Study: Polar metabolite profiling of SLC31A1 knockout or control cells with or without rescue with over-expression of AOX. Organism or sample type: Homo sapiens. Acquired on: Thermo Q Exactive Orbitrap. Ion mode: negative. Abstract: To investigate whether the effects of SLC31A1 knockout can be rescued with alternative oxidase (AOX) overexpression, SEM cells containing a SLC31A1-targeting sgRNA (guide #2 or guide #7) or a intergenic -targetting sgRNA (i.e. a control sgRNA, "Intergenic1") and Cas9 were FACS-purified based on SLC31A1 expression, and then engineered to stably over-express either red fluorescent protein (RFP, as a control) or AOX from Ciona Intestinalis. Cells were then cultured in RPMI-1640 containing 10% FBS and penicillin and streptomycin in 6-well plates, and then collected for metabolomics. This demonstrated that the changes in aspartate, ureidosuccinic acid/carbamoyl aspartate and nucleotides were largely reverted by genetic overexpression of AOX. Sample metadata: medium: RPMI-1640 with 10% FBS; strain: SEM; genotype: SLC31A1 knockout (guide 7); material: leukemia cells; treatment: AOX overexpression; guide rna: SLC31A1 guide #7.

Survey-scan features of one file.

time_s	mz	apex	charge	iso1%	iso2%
575	152.035	1.1e5	-	-	-
575	405.086	1.0e5	-	-	-
575	159.066	1.0e5	-	-	-
575	156.996	9.4e4	-	-	-
575	172.958	8.9e4	-	-	-
575	297.083	7.3e4	-	-	-
576	319.031	1.2e6	1	11	-
576	331.049	2.0e5	-	-	-
576	525.037	1.3e5	1	15	-
576	689.129	6.8e4	-	-	-
577	307.065	8.0e5	1	12	-
577	431.077	3.9e5	1	28	61
577	319.079	3.6e5	-	-	-
577	475.067	2.8e5	-	-	-
577	566.115	2.5e5	1	25	-
577	197.977	1.8e5	-	-	-
577	154.003	1.8e5	-	-	-
577	276.045	1.6e5	-	-	-
577	279.073	1.1e5	-	-	-
577	193.062	1.1e5	-	-	-
577	174.013	7.8e4	-	-	-
577	249.026	7.0e4	-	-	-
577	309.083	6.9e4	-	-	-
578	393.068	2.4e5	-	-	-
578	207.051	1.3e5	-	-	-
578	143.035	1.1e5	-	-	-
578	335.073	1.0e5	-	-	-
578	292.087	8.9e4	-	-	-
578	300.050	8.8e4	-	-	-
578	246.062	8.4e4	-	-	-
578	169.087	7.9e4	-	-	-
578	337.089	7.5e4	-	-	-
580	71.014	5.6e5	-	-	-
580	247.094	2.8e5	-	-	-
580	213.002	1.8e5	-	-	-
580	469.084	1.4e5	1	13	-
580	161.046	1.2e5	-	-	-
580	179.046	9.1e4	-	-	-
580	397.100	8.0e4	-	-	-
580	320.082	6.9e4	-	-	-
581	275.041	1.3e6	-	-	-
581	301.069	1.8e5	-	-	-
581	495.080	1.8e5	-	-	-
581	529.085	1.2e5	-	-	-
581	390.105	7.8e4	-	-	-
581	413.065	7.0e4	1	28	-
581	193.036	1.1e6	1	7	-
581	119.035	6.9e5	-	-	-
581	267.072	5.8e5	1	9	-
581	249.062	5.4e5	1	13	-
581	359.063	3.7e5	-	-	-
581	274.057	3.1e5	-	-	-
581	251.024	2.6e5	-	-	-
581	149.046	1.3e5	-	-	-
581	114.056	1.2e5	-	-	-
581	675.074	1.2e5	1	29	-
581	511.074	9.4e4	-	-	-
581	140.035	8.8e4	-	-	-
581	153.946	8.5e4	-	-	-
583	78.959	3.7e5	-	-	-
583	353.073	1.9e5	1	29	-
583	191.029	1.4e5	-	-	-
583	175.014	9.6e4	-	-	-
583	546.100	9.4e4	1	26	-
583	95.014	8.4e4	-	-	-
583	101.061	8.2e4	-	-	-
583	421.042	8.1e4	-	-	-
583	154.995	7.6e4	-	-	-
583	385.016	7.1e4	-	-	-
583	483.111	6.8e4	-	-	-
583	197.913	6.8e4	-	-	-
584	363.034	8.2e5	1	13	10
584	381.046	4.8e5	1	15	-
584	395.084	4.2e5	1	14	-
584	221.030	2.8e5	-	-	-
584	487.095	2.3e5	1	25	-
584	337.078	2.1e5	-	-	-
584	336.106	1.4e5	-	-	-
584	147.023	1.4e5	-	-	-
584	343.021	1.1e5	-	-	-
584	429.090	9.7e4	-	-	-
584	427.110	8.5e4	-	-	-
584	371.047	7.5e4	-	-	-
584	439.053	7.2e4	-	-	-
584	360.067	6.9e4	-	-	-
584	269.030	6.8e4	-	-	-
586	219.051	6.5e5	-	-	-
586	189.052	3.3e5	-	-	-
586	229.012	1.4e5	-	-	-
586	128.007	1.0e5	-	-	-
586	87.045	9.5e4	-	-	-
586	172.958	9.0e4	-	-	-
586	175.087	8.4e4	-	-	-
586	602.135	7.8e4	-	-	-
586	300.036	7.5e4	-	-	-
586	94.030	7.5e4	-	-	-
587	248.078	1.2e5	-	-	-
587	71.014	6.8e5	-	-	-
587	217.036	3.6e5	-	-	-
587	136.040	2.2e5	-	-	-
